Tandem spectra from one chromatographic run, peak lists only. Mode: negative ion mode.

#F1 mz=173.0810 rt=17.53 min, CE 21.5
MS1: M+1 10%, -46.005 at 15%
59.012 8
67.043 6
99.924 15
111.080 60
115.919 12
116.927 20
120.163 6
129.878 14
153.048 7
173.081 100

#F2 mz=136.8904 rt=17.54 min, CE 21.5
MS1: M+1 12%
87.963 5
93.033 18
93.044 8
136.890 100

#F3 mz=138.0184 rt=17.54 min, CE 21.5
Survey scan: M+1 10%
60.592 4
70.536 21
70.540 10
72.656 4
100.372 4
108.020 9
138.018 100

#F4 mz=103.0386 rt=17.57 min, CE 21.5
57.033 100
59.049 30
61.972 9
100.925 19
103.039 31

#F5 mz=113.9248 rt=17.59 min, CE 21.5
68.994 100
69.998 99
97.930 10
113.925 86

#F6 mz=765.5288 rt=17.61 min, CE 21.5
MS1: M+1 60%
68.994 10
112.984 100
651.536 5

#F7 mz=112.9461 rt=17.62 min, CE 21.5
68.994 100

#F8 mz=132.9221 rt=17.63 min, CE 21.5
100.932 7
115.919 100
116.920 5
132.922 19

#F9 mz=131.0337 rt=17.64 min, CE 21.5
59.913 10
68.078 10
85.064 13
87.044 43
99.924 58
103.032 10
113.925 100
131.034 17

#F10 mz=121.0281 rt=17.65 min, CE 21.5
53.894 3
121.028 100

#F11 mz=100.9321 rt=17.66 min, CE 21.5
53.977 1
89.986 1
100.932 100

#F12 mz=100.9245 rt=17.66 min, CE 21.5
99.924 38
100.903 1
100.925 44
100.932 100
100.944 15
100.966 1
101.023 1

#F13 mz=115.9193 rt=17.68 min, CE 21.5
70.220 3
99.924 11
115.919 100

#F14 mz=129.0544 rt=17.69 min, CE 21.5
50.618 28
70.860 84
70.864 100
85.028 45
129.054 41

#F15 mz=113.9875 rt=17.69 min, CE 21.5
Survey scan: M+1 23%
59.049 3
68.994 100
69.998 80
97.930 7
113.988 15

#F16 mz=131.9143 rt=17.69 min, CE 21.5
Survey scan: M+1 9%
69.905 9
69.909 12
99.924 10
100.932 6
115.919 100

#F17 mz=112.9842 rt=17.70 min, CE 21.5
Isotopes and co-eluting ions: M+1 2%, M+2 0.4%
68.928 7
68.994 100
112.984 10

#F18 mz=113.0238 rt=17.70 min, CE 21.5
68.994 100

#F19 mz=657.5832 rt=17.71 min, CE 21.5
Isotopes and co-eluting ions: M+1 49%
73.066 6
73.886 2
155.127 2
210.167 2
509.615 2
544.383 3
552.589 3
657.582 100

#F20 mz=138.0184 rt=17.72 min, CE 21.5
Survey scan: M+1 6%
108.020 8
138.018 100

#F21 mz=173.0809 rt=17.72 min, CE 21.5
53.918 6
59.012 8
99.924 13
111.080 45
115.920 9
116.927 19
129.091 7
129.878 17
142.890 7
173.081 100

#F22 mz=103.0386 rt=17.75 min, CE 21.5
57.033 100
59.049 14
92.031 11
100.925 19
103.038 33

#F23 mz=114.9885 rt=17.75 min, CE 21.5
68.994 53
97.930 14
99.924 100

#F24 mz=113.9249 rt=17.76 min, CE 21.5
68.994 100
69.998 84
70.991 12
97.930 10
113.925 76

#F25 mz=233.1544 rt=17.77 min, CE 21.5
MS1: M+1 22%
167.914 1
219.243 2
233.154 100

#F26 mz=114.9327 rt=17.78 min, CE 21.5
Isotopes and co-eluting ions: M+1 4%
68.994 43
97.930 10
99.924 57
114.933 100

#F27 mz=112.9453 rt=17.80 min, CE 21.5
68.994 100

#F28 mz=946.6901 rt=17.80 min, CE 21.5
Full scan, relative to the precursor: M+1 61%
70.957 9
70.962 6
80.949 6
269.249 15
279.233 44
425.240 3
728.523 100

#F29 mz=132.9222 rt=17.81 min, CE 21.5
100.932 6
115.919 100
116.919 4
132.922 19

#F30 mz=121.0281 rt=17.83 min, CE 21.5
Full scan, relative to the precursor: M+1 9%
54.249 3
55.048 4
63.554 3
64.254 3
68.588 3
70.795 18
76.862 3
83.586 3
112.367 4
121.028 100

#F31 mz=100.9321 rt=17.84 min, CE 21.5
99.924 35
100.924 41
100.932 100
100.944 16

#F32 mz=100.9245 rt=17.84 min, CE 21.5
99.924 38
100.925 45
100.932 100
100.944 18

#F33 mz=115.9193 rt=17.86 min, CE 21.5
99.924 10
115.919 100

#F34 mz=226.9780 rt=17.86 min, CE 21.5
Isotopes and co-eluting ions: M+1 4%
68.994 6
112.984 100

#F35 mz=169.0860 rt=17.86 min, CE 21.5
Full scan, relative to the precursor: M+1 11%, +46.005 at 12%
59.048 6
71.048 7
97.065 7
125.096 100
169.086 35

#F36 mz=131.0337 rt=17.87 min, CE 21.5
67.904 11
85.064 25
87.044 41
99.924 50
113.925 100
131.034 18

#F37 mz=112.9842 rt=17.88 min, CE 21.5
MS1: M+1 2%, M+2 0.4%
68.994 100
112.984 10

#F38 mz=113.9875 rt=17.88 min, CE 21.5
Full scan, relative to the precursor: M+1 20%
68.994 100
69.998 80
97.930 9
113.988 19

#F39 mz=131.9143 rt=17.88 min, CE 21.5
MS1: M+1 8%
69.906 10
69.910 11
99.924 13
100.932 7
115.919 100

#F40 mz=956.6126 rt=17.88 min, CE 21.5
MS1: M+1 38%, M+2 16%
100.932 18
115.919 36
158.974 100

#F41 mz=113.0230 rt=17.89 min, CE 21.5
68.994 100

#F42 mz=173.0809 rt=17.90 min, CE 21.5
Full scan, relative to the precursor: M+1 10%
59.012 6
99.924 11
111.080 63
113.033 5
113.111 6
115.919 16
116.927 26
129.091 9
173.081 100

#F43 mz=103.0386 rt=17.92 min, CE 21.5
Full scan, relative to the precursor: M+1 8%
57.033 100
59.049 22
62.033 11
100.925 32
103.038 29

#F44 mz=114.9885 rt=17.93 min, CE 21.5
68.994 66
75.006 4
97.930 15
97.945 4
99.924 100
114.988 6

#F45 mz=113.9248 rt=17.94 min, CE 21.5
59.049 3
68.994 95
69.998 100
97.930 9
113.925 86

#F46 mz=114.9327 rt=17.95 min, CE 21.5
68.994 48
97.930 9
99.924 67
114.933 100

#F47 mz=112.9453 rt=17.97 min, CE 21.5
68.994 100

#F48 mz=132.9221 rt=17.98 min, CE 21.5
100.932 5
115.919 100
116.919 5
132.922 20

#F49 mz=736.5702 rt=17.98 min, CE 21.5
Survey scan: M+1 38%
68.994 9
71.170 10
112.984 100

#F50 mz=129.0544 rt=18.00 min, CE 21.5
85.028 95
89.971 75
129.054 100

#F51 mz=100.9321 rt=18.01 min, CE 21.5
96.892 1
100.932 100

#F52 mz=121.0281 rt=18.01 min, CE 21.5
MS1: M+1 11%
71.171 11
93.083 3
94.029 4
121.028 100

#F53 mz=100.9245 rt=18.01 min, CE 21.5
99.924 41
100.033 1
100.925 44
100.932 100

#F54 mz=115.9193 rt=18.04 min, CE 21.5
99.924 10
115.919 100

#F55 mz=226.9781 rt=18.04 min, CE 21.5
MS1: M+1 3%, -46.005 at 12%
68.994 7
112.984 100

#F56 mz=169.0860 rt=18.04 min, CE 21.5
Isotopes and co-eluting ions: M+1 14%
59.019 6
71.049 6
83.049 6
100.129 7
112.870 6
125.059 6
125.096 100
169.086 33

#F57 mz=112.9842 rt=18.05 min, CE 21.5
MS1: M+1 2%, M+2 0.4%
68.994 100
112.984 10

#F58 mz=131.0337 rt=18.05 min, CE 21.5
57.065 17
63.035 15
77.049 14
80.868 16
85.064 39
87.044 61
99.924 46
113.925 100
120.915 15
131.033 25

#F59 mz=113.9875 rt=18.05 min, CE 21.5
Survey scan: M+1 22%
68.994 100
69.998 83
97.930 8
113.987 21

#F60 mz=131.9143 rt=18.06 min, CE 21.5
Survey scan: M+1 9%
70.824 12
70.828 5
99.924 15
100.932 7
115.919 100

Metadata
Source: Solanum lycopersicum
Acquired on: Thermo Q Exactive Plus Orbitrap
Sample: material: roots; treatment: control (no waterlogging); strain: Moneymaker; extract: isopropanol/chloroform/methanol lipid extraction; method: C30 reversed phase, negative mode
Project: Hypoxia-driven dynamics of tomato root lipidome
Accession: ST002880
